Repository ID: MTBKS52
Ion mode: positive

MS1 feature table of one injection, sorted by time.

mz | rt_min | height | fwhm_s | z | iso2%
291.618 | 14.93 | 1.3e1 | 10 | - | -
688.673 | 14.93 | 1.2e1 | 3 | - | -
551.534 | 14.93 | 1.1e1 | 7 | - | -
579.555 | 14.93 | 9.1e0 | 4 | - | -
186.988 | 14.94 | 4.7e1 | 4 | - | -
552.561 | 14.94 | 2.6e1 | 7 | - | -
158.965 | 14.94 | 1.4e1 | 3 | - | -
566.555 | 14.95 | 2.4e1 | 5 | - | -
573.494 | 14.95 | 2.1e1 | 3 | - | -
286.910 | 14.95 | 1.9e1 | 4 | - | -
185.998 | 14.95 | 1.6e1 | 2 | - | -
284.920 | 14.96 | 3.7e1 | 11 | - | -
302.980 | 14.96 | 1.6e1 | 3 | - | -
245.886 | 14.97 | 3.8e1 | 11 | - | -
509.508 | 14.97 | 1.4e1 | 4 | - | -
651.664 | 14.97 | 1.3e1 | 4 | - | -
927.269 | 14.97 | 1.0e1 | 7 | - | -
508.295 | 14.97 | 9.6e0 | 4 | - | -
565.555 | 14.98 | 1.1e1 | 5 | - | -
574.549 | 14.98 | 1.9e1 | 6 | - | -
588.567 | 14.98 | 1.7e1 | 4 | - | -
650.668 | 14.98 | 1.6e1 | 7 | - | -
638.671 | 14.98 | 1.5e1 | 7 | - | -
601.574 | 14.98 | 1.0e1 | 4 | - | -
541.207 | 14.99 | 3.8e1 | 9 | - | -
622.631 | 14.99 | 2.2e1 | 7 | - | -
589.555 | 14.99 | 1.3e1 | 6 | - | -
507.278 | 15.00 | 4.1e1 | 5 | - | -
117.964 | 15.00 | 2.0e1 | 8 | - | -
449.268 | 15.00 | 1.6e1 | 7 | - | -
621.624 | 15.00 | 1.4e1 | 4 | - | -
537.521 | 15.00 | 1.3e1 | 3 | - | -
448.269 | 15.00 | 1.2e1 | 4 | - | -
186.985 | 15.01 | 5.0e1 | 15 | - | -
144.991 | 15.01 | 4.0e1 | 7 | - | -
182.197 | 15.01 | 1.6e1 | 4 | - | -
549.528 | 15.01 | 1.5e1 | 7 | - | -
110.521 | 15.01 | 1.0e1 | 6 | - | -
256.917 | 15.02 | 2.7e1 | 6 | - | -
337.173 | 15.02 | 2.6e1 | 5 | - | -
636.658 | 15.02 | 1.9e1 | 4 | - | -
484.497 | 15.02 | 1.6e1 | 6 | - | -
604.593 | 15.03 | 2.2e1 | 3 | - | -
596.622 | 15.03 | 2.1e1 | 6 | - | -
302.985 | 15.03 | 1.8e1 | 4 | - | -
102.509 | 15.03 | 1.3e1 | 26 | - | -
102.130 | 15.03 | 1.2e1 | 3 | - | -
544.504 | 15.03 | 1.1e1 | 2 | - | -
144.984 | 15.04 | 4.5e1 | 4 | - | -
534.507 | 15.04 | 2.2e1 | 14 | - | -
494.479 | 15.04 | 2.0e1 | 6 | - | -
512.528 | 15.04 | 1.8e1 | 8 | - | -
156.997 | 15.04 | 1.7e1 | 4 | - | -
704.706 | 15.04 | 9.1e0 | 4 | - | -
508.496 | 15.04 | 2.1e1 | 3 | - | -
676.686 | 15.04 | 1.9e1 | 5 | - | -
662.656 | 15.04 | 1.8e1 | 14 | - | -
454.438 | 15.04 | 1.7e1 | 3 | - | -
498.505 | 15.04 | 1.6e1 | 5 | - | -
124.966 | 15.04 | 1.3e1 | 4 | - | -
647.654 | 15.04 | 9.1e0 | 4 | - | -
245.891 | 15.05 | 3.9e1 | 5 | - | -
510.504 | 15.05 | 3.4e1 | 5 | 1 | -
630.604 | 15.05 | 1.9e1 | 5 | - | -
492.473 | 15.05 | 1.6e1 | 3 | - | -
183.965 | 15.05 | 1.3e1 | 8 | - | -
207.024 | 15.05 | 1.0e1 | 4 | - | -
505.258 | 15.06 | 2.8e1 | 4 | - | -
154.968 | 15.06 | 1.4e1 | 7 | - | -
137.970 | 15.06 | 9.1e0 | 3 | - | -
241.895 | 15.07 | 2.7e1 | 5 | - | -
590.569 | 15.07 | 2.7e1 | 12 | - | -
482.476 | 15.07 | 2.3e1 | 6 | - | -
591.570 | 15.07 | 1.7e1 | 6 | - | -
765.492 | 15.07 | 1.6e1 | 5 | - | -
573.506 | 15.07 | 1.5e1 | 6 | - | -
401.288 | 15.07 | 9.1e0 | 4 | - | -
286.912 | 15.08 | 2.7e1 | 5 | - | -
588.557 | 15.08 | 1.9e1 | 5 | - | -
140.963 | 15.08 | 1.5e1 | 8 | - | -
609.620 | 15.08 | 1.5e1 | 4 | - | -
470.482 | 15.08 | 1.3e1 | 10 | - | -
103.963 | 15.08 | 1.2e1 | 3 | - | -
506.484 | 15.09 | 2.3e1 | 10 | - | -
167.990 | 15.09 | 2.1e1 | 4 | - | -
504.466 | 15.09 | 1.5e1 | 19 | - | -
927.245 | 15.09 | 1.3e1 | 6 | - | -
578.573 | 15.09 | 2.1e1 | 7 | - | -
565.558 | 15.09 | 1.8e1 | 6 | - | -
521.490 | 15.09 | 1.5e1 | 8 | - | -
485.291 | 15.09 | 1.5e1 | 4 | - | -
385.312 | 15.09 | 1.4e1 | 4 | - | -
571.487 | 15.10 | 3.2e1 | 4 | - | -
534.501 | 15.10 | 2.8e1 | 5 | - | -
563.548 | 15.10 | 1.8e1 | 4 | - | -
577.552 | 15.10 | 1.8e1 | 12 | - | -
662.662 | 15.10 | 1.6e1 | 3 | - | -
539.550 | 15.10 | 1.3e1 | 3 | - | -
603.562 | 15.10 | 1.2e1 | 4 | - | -
658.511 | 15.10 | 1.1e1 | 5 | - | -
540.559 | 15.11 | 2.8e1 | 6 | - | -
608.615 | 15.11 | 2.7e1 | 4 | - | -
314.283 | 15.11 | 2.1e1 | 2 | - | -
509.498 | 15.11 | 1.5e1 | 3 | - | -
443.334 | 15.11 | 1.0e1 | 3 | - | -
207.022 | 15.11 | 1.0e1 | 3 | - | -
550.535 | 15.12 | 3.3e1 | 3 | - | -
548.530 | 15.12 | 2.6e1 | 6 | - | -
117.965 | 15.12 | 2.4e1 | 32 | - | -
537.520 | 15.12 | 1.8e1 | 5 | - | -
447.263 | 15.12 | 1.8e1 | 7 | - | -
605.605 | 15.12 | 1.6e1 | 5 | - | -
570.491 | 15.12 | 1.6e1 | 6 | - | -
593.590 | 15.12 | 1.5e1 | 5 | - | -
658.640 | 15.12 | 1.5e1 | 7 | - | -
511.510 | 15.12 | 1.2e1 | 4 | - | -
453.795 | 15.13 | 3.9e1 | 33 | - | -
594.602 | 15.13 | 2.7e1 | 6 | - | -
619.611 | 15.13 | 2.0e1 | 4 | - | -
167.992 | 15.13 | 2.0e1 | 16 | - | -
558.504 | 15.13 | 1.4e1 | 6 | - | -
201.980 | 15.13 | 9.1e0 | 6 | - | -
506.474 | 15.14 | 2.9e1 | 9 | - | -
608.623 | 15.14 | 2.8e1 | 6 | - | -
618.599 | 15.14 | 2.8e1 | 10 | - | -
632.606 | 15.14 | 1.9e1 | 6 | - | -
553.564 | 15.14 | 1.7e1 | 2 | - | -
111.281 | 15.14 | 1.2e1 | 10 | - | -
284.918 | 15.15 | 4.9e1 | 5 | - | -
582.598 | 15.15 | 2.6e1 | 3 | - | -
146.987 | 15.15 | 2.6e1 | 4 | - | -
566.578 | 15.15 | 2.3e1 | 5 | - | -
156.997 | 15.15 | 2.0e1 | 22 | - | -
635.647 | 15.15 | 1.7e1 | 5 | - | -
647.634 | 15.15 | 1.6e1 | 8 | - | -
544.494 | 15.15 | 1.6e1 | 6 | - | -
527.550 | 15.15 | 1.5e1 | 4 | - | -
569.576 | 15.15 | 1.2e1 | 4 | - | -
514.543 | 15.15 | 1.0e1 | 7 | - | -
538.544 | 15.15 | 3.1e1 | 2 | - | -
606.615 | 15.15 | 3.0e1 | 8 | - | -
574.531 | 15.15 | 2.5e1 | 7 | - | -
100.962 | 15.15 | 2.5e1 | 20 | - | -
484.495 | 15.15 | 1.7e1 | 5 | - | -
185.990 | 15.15 | 1.5e1 | 8 | - | -
511.518 | 15.15 | 1.2e1 | 5 | - | -
136.027 | 15.15 | 1.0e1 | 8 | - | -
142.994 | 15.16 | 4.1e1 | 22 | - | -
536.523 | 15.16 | 3.2e1 | 7 | - | -
520.494 | 15.16 | 2.8e1 | 12 | - | -
532.488 | 15.16 | 2.4e1 | 13 | - | -
607.610 | 15.16 | 2.4e1 | 5 | - | -
103.959 | 15.16 | 1.7e1 | 11 | - | -
586.546 | 15.16 | 1.7e1 | 4 | - | -
690.698 | 15.16 | 1.5e1 | 5 | - | -
663.669 | 15.16 | 1.2e1 | 7 | - | -
758.568 | 15.16 | 1.2e1 | 4 | - | -
456.459 | 15.16 | 1.1e1 | 5 | - | -
102.513 | 15.16 | 1.0e1 | 4 | - | -
541.201 | 15.17 | 2.6e1 | 4 | - | -
632.624 | 15.17 | 2.1e1 | 3 | - | -
523.510 | 15.17 | 1.6e1 | 4 | - | -
765.465 | 15.17 | 1.5e1 | 4 | - | -
702.683 | 15.17 | 1.5e1 | 5 | - | -
483.476 | 15.17 | 1.1e1 | 4 | - | -
110.523 | 15.17 | 1.0e1 | 6 | - | -
126.965 | 15.17 | 1.0e1 | 6 | - | -
245.891 | 15.18 | 4.3e1 | 8 | - | -
524.525 | 15.18 | 3.3e1 | 4 | - | -
572.511 | 15.18 | 2.7e1 | 5 | - | -
778.564 | 15.18 | 1.8e1 | 7 | - | -
652.693 | 15.18 | 1.8e1 | 8 | - | -
607.624 | 15.18 | 1.7e1 | 5 | - | -
639.157 | 15.18 | 1.1e1 | 4 | - | -
454.809 | 15.18 | 9.7e0 | 4 | - | -
244.892 | 15.19 | 2.2e1 | 7 | - | -
286.916 | 15.19 | 2.0e1 | 10 | - | -
616.599 | 15.19 | 1.9e1 | 8 | - | -
696.657 | 15.19 | 1.4e1 | 4 | - | -
507.273 | 15.20 | 4.5e1 | 8 | 1 | -
620.631 | 15.20 | 3.7e1 | 7 | - | -
582.600 | 15.20 | 2.8e1 | 9 | - | -
636.645 | 15.20 | 2.7e1 | 8 | - | -
540.557 | 15.20 | 2.6e1 | 4 | - | -
140.960 | 15.20 | 1.6e1 | 4 | - | -
646.630 | 15.20 | 1.5e1 | 2 | - | -
401.294 | 15.20 | 1.3e1 | 3 | - | -
102.131 | 15.20 | 1.2e1 | 10 | - | -
550.540 | 15.20 | 4.1e1 | 4 | - | -
546.514 | 15.20 | 3.0e1 | 6 | 1 | -
113.968 | 15.20 | 2.7e1 | 6 | - | -
596.619 | 15.20 | 2.2e1 | 5 | - | -
154.977 | 15.20 | 2.1e1 | 3 | - | -
688.691 | 15.20 | 2.0e1 | 5 | - | -
658.624 | 15.20 | 1.7e1 | 3 | - | -
101.969 | 15.20 | 1.3e1 | 9 | - | -
223.997 | 15.21 | 4.9e1 | 2 | - | -
522.511 | 15.21 | 3.1e1 | 12 | - | -
508.494 | 15.21 | 3.0e1 | 9 | - | -
551.537 | 15.21 | 2.9e1 | 4 | - | -
546.502 | 15.21 | 2.4e1 | 5 | 1 | -
256.921 | 15.21 | 2.2e1 | 9 | - | -
338.347 | 15.21 | 2.2e1 | 13 | - | -
630.591 | 15.21 | 2.0e1 | 5 | - | -
558.519 | 15.21 | 1.7e1 | 5 | - | -
113.521 | 15.21 | 1.6e1 | 10 | - | -
112.088 | 15.21 | 1.2e1 | 4 | - | -
101.510 | 15.22 | 4.0e1 | 38 | - | -
538.537 | 15.22 | 3.7e1 | 3 | - | -
568.593 | 15.22 | 3.1e1 | 4 | - | -
146.983 | 15.22 | 2.8e1 | 4 | - | -
494.484 | 15.22 | 2.3e1 | 5 | 3 | -
715.200 | 15.22 | 1.9e1 | 3 | - | -
579.581 | 15.22 | 1.7e1 | 4 | - | -
478.448 | 15.22 | 1.4e1 | 6 | - | -
583.613 | 15.22 | 1.4e1 | 4 | - | -
149.031 | 15.22 | 1.0e1 | 5 | - | -
215.898 | 15.22 | 9.1e0 | 3 | - | -
595.620 | 15.23 | 2.0e1 | 3 | - | -
631.619 | 15.23 | 1.4e1 | 4 | - | -
591.272 | 15.24 | 3.3e1 | 4 | - | -
591.572 | 15.24 | 2.2e1 | 4 | - | -
561.536 | 15.24 | 1.4e1 | 5 | - | -
637.319 | 15.24 | 9.1e0 | 3 | - | -
538.543 | 15.25 | 4.1e1 | 4 | - | -
510.513 | 15.25 | 3.1e1 | 9 | - | -
535.516 | 15.25 | 2.2e1 | 3 | - | -
565.573 | 15.25 | 2.0e1 | 4 | - | -
470.486 | 15.25 | 1.4e1 | 6 | - | -
125.981 | 15.25 | 1.1e1 | 8 | - | -
126.967 | 15.25 | 9.1e0 | 5 | - | -
165.997 | 15.25 | 4.5e1 | 12 | - | -
604.592 | 15.25 | 3.3e1 | 18 | - | -
313.912 | 15.25 | 3.1e1 | 5 | - | -
182.196 | 15.25 | 2.0e1 | 8 | - | -
569.589 | 15.25 | 1.8e1 | 5 | - | -
541.569 | 15.25 | 1.5e1 | 8 | - | -
599.541 | 15.25 | 1.1e1 | 4 | - | -
102.093 | 15.25 | 9.4e0 | 7 | - | -
519.482 | 15.25 | 9.1e0 | 7 | - | -
510.504 | 15.26 | 4.4e1 | 8 | - | -
590.573 | 15.26 | 3.4e1 | 3 | - | -
604.581 | 15.26 | 2.9e1 | 5 | - | -
618.611 | 15.26 | 2.8e1 | 6 | - | -
602.580 | 15.26 | 2.7e1 | 13 | - | -
630.606 | 15.26 | 2.4e1 | 3 | - | -
617.587 | 15.26 | 2.2e1 | 6 | - | -
607.602 | 15.26 | 2.0e1 | 3 | - | -
494.819 | 15.26 | 1.8e1 | 5 | - | -
575.531 | 15.26 | 1.8e1 | 5 | - | -
137.971 | 15.26 | 1.6e1 | 5 | - | -
536.529 | 15.27 | 3.5e1 | 9 | - | -
138.984 | 15.27 | 3.2e1 | 22 | - | -
114.018 | 15.27 | 3.0e1 | 37 | - | -
650.680 | 15.27 | 2.6e1 | 4 | - | -
662.660 | 15.27 | 2.0e1 | 5 | - | -
533.491 | 15.27 | 1.4e1 | 7 | - | -
548.523 | 15.28 | 3.5e1 | 15 | - | -
588.561 | 15.28 | 2.7e1 | 5 | - | -
574.543 | 15.28 | 2.7e1 | 10 | - | -
482.482 | 15.28 | 2.4e1 | 6 | - | -
644.627 | 15.28 | 1.8e1 | 3 | - | -
638.668 | 15.28 | 1.7e1 | 5 | - | -
700.670 | 15.28 | 1.5e1 | 4 | - | -
671.645 | 15.28 | 1.4e1 | 3 | - | -
380.342 | 15.28 | 1.1e1 | 5 | - | -
716.212 | 15.28 | 1.1e1 | 4 | - | -
109.522 | 15.28 | 1.0e1 | 4 | - | -
215.893 | 15.28 | 1.0e1 | 3 | - | -
245.887 | 15.29 | 4.5e1 | 6 | - | -
580.590 | 15.29 | 3.4e1 | 9 | - | -
138.980 | 15.29 | 2.7e1 | 5 | - | -
511.508 | 15.29 | 2.3e1 | 4 | - | -
765.493 | 15.29 | 1.9e1 | 5 | - | -
651.668 | 15.29 | 1.6e1 | 3 | - | -
626.653 | 15.29 | 1.4e1 | 5 | - | -
647.647 | 15.29 | 1.3e1 | 4 | - | -
110.021 | 15.30 | 4.7e1 | 39 | - | -
760.528 | 15.30 | 2.5e1 | 6 | - | -
631.599 | 15.30 | 1.5e1 | 4 | - | -
608.625 | 15.31 | 3.4e1 | 5 | - | -
540.562 | 15.31 | 3.1e1 | 4 | - | -
621.623 | 15.31 | 2.3e1 | 7 | - | -
589.249 | 15.31 | 1.6e1 | 4 | - | -
700.688 | 15.31 | 1.4e1 | 6 | - | -
759.586 | 15.31 | 1.4e1 | 8 | - | -
636.649 | 15.31 | 2.9e1 | 6 | - | -
256.928 | 15.31 | 1.7e1 | 6 | - | -
645.642 | 15.31 | 1.4e1 | 3 | - | -
527.556 | 15.31 | 1.4e1 | 8 | - | -
165.995 | 15.32 | 4.6e1 | 9 | - | -
676.676 | 15.32 | 2.0e1 | 3 | - | -
525.538 | 15.32 | 1.7e1 | 11 | - | -
454.831 | 15.32 | 1.3e1 | 4 | - | -
560.128 | 15.32 | 1.2e1 | 3 | - | -
105.961 | 15.32 | 9.1e0 | 6 | - | -
564.554 | 15.33 | 4.4e1 | 17 | - | -
508.498 | 15.33 | 4.1e1 | 8 | - | -
522.504 | 15.33 | 3.9e1 | 17 | - | -
453.795 | 15.33 | 3.9e1 | 33 | - | -
622.623 | 15.33 | 3.7e1 | 4 | - | -
795.579 | 15.33 | 2.7e1 | 4 | - | -
630.602 | 15.33 | 2.4e1 | 4 | - | -
539.545 | 15.33 | 2.1e1 | 8 | - | -
523.516 | 15.33 | 1.8e1 | 7 | - | -
649.652 | 15.33 | 1.8e1 | 9 | - | -
670.631 | 15.33 | 1.3e1 | 6 | - | -
223.994 | 15.34 | 4.9e1 | 17 | - | -
540.550 | 15.34 | 2.6e1 | 4 | - | -
591.569 | 15.34 | 1.9e1 | 3 | - | -
614.590 | 15.34 | 1.8e1 | 5 | - | -
258.908 | 15.34 | 1.6e1 | 5 | - | -
443.335 | 15.34 | 1.3e1 | 5 | - | -
684.647 | 15.34 | 1.3e1 | 5 | - | -
550.543 | 15.35 | 4.3e1 | 7 | - | -
620.621 | 15.35 | 3.6e1 | 9 | - | -
715.211 | 15.35 | 1.9e1 | 8 | - | -
555.571 | 15.35 | 1.8e1 | 10 | - | -
103.958 | 15.35 | 1.7e1 | 4 | - | -
927.252 | 15.35 | 1.5e1 | 8 | - | -
391.291 | 15.35 | 1.0e1 | 5 | - | -
101.012 | 15.36 | 3.7e1 | 40 | - | -
800.545 | 15.36 | 3.5e1 | 10 | - | -
113.969 | 15.36 | 2.5e1 | 10 | - | -
441.324 | 15.36 | 1.9e1 | 6 | - | -
154.973 | 15.36 | 1.6e1 | 8 | - | -
478.448 | 15.36 | 1.4e1 | 6 | - | -
427.316 | 15.36 | 1.4e1 | 6 | - | -
188.988 | 15.36 | 1.1e1 | 6 | - | -
650.668 | 15.36 | 2.9e1 | 7 | - | -
616.587 | 15.36 | 2.2e1 | 3 | - | -
487.365 | 15.36 | 1.3e1 | 6 | - | -
552.564 | 15.37 | 4.9e1 | 16 | - | -
284.916 | 15.37 | 3.8e1 | 9 | - | -
588.552 | 15.37 | 3.7e1 | 14 | - | -
241.891 | 15.37 | 3.0e1 | 10 | - | -
630.610 | 15.37 | 2.9e1 | 4 | - | -
520.489 | 15.37 | 2.7e1 | 3 | - | -
532.496 | 15.37 | 2.7e1 | 5 | - | -
498.509 | 15.37 | 2.5e1 | 6 | - | -
113.520 | 15.37 | 1.5e1 | 9 | - | -
443.341 | 15.37 | 1.5e1 | 5 | - | -
766.497 | 15.37 | 1.4e1 | 6 | - | -
689.697 | 15.37 | 1.1e1 | 4 | - | -
591.577 | 15.38 | 2.4e1 | 7 | - | -
672.646 | 15.38 | 1.8e1 | 5 | - | -
635.635 | 15.38 | 1.7e1 | 3 | - | -
588.541 | 15.39 | 2.5e1 | 5 | - | -
660.652 | 15.39 | 2.4e1 | 15 | - | -
663.688 | 15.39 | 1.8e1 | 6 | - | -
183.969 | 15.39 | 1.3e1 | 6 | - | -
541.553 | 15.39 | 1.2e1 | 5 | - | -
554.576 | 15.40 | 3.5e1 | 8 | - | -
618.596 | 15.40 | 3.1e1 | 5 | - | -
636.643 | 15.40 | 2.9e1 | 2 | - | -
621.633 | 15.40 | 2.7e1 | 8 | - | -
605.582 | 15.40 | 2.3e1 | 6 | - | -
665.694 | 15.40 | 1.6e1 | 4 | - | -
466.437 | 15.40 | 1.5e1 | 4 | - | -
447.257 | 15.40 | 1.4e1 | 4 | - | -
928.272 | 15.40 | 1.0e1 | 4 | - | -
178.997 | 15.40 | 1.0e1 | 7 | - | -
536.523 | 15.41 | 4.3e1 | 9 | - | -
534.513 | 15.41 | 3.7e1 | 9 | 1 | -
524.533 | 15.41 | 3.1e1 | 6 | - | -
512.516 | 15.41 | 3.0e1 | 6 | - | -
632.630 | 15.41 | 2.7e1 | 4 | - | -
487.365 | 15.41 | 1.3e1 | 6 | - | -
815.522 | 15.41 | 1.3e1 | 4 | - | -
794.582 | 15.42 | 5.0e1 | 8 | 1 | -
616.575 | 15.42 | 3.5e1 | 6 | - | -
138.982 | 15.42 | 2.8e1 | 5 | - | -
560.529 | 15.42 | 2.7e1 | 8 | - | -
577.564 | 15.42 | 2.5e1 | 6 | - | -
286.913 | 15.42 | 1.8e1 | 5 | - | -
528.548 | 15.42 | 1.7e1 | 5 | - | -
102.132 | 15.42 | 1.5e1 | 4 | - | -
510.513 | 15.42 | 3.8e1 | 3 | - | -
592.590 | 15.42 | 3.8e1 | 9 | - | -
484.499 | 15.42 | 2.5e1 | 19 | - | -
575.539 | 15.42 | 1.7e1 | 4 | - | -
528.567 | 15.42 | 1.5e1 | 8 | - | -
531.472 | 15.43 | 9.1e0 | 4 | - | -
186.986 | 15.44 | 4.9e1 | 20 | - | -
562.542 | 15.44 | 4.3e1 | 20 | 1 | -
284.919 | 15.44 | 4.2e1 | 15 | - | -
634.633 | 15.44 | 3.8e1 | 6 | - | -
567.568 | 15.44 | 2.4e1 | 9 | - | -
600.560 | 15.44 | 2.4e1 | 5 | - | -
715.201 | 15.44 | 1.7e1 | 3 | - | -
522.515 | 15.45 | 3.1e1 | 5 | - | -
520.496 | 15.45 | 2.7e1 | 7 | - | -
565.556 | 15.45 | 2.7e1 | 7 | - | -
619.612 | 15.45 | 2.3e1 | 4 | - | -
492.460 | 15.45 | 2.0e1 | 5 | - | -
598.652 | 15.45 | 1.2e1 | 4 | - | -
560.519 | 15.46 | 3.6e1 | 11 | - | -
635.647 | 15.46 | 2.7e1 | 3 | - | -
644.617 | 15.46 | 2.7e1 | 10 | - | -
765.502 | 15.46 | 1.9e1 | 6 | - | -
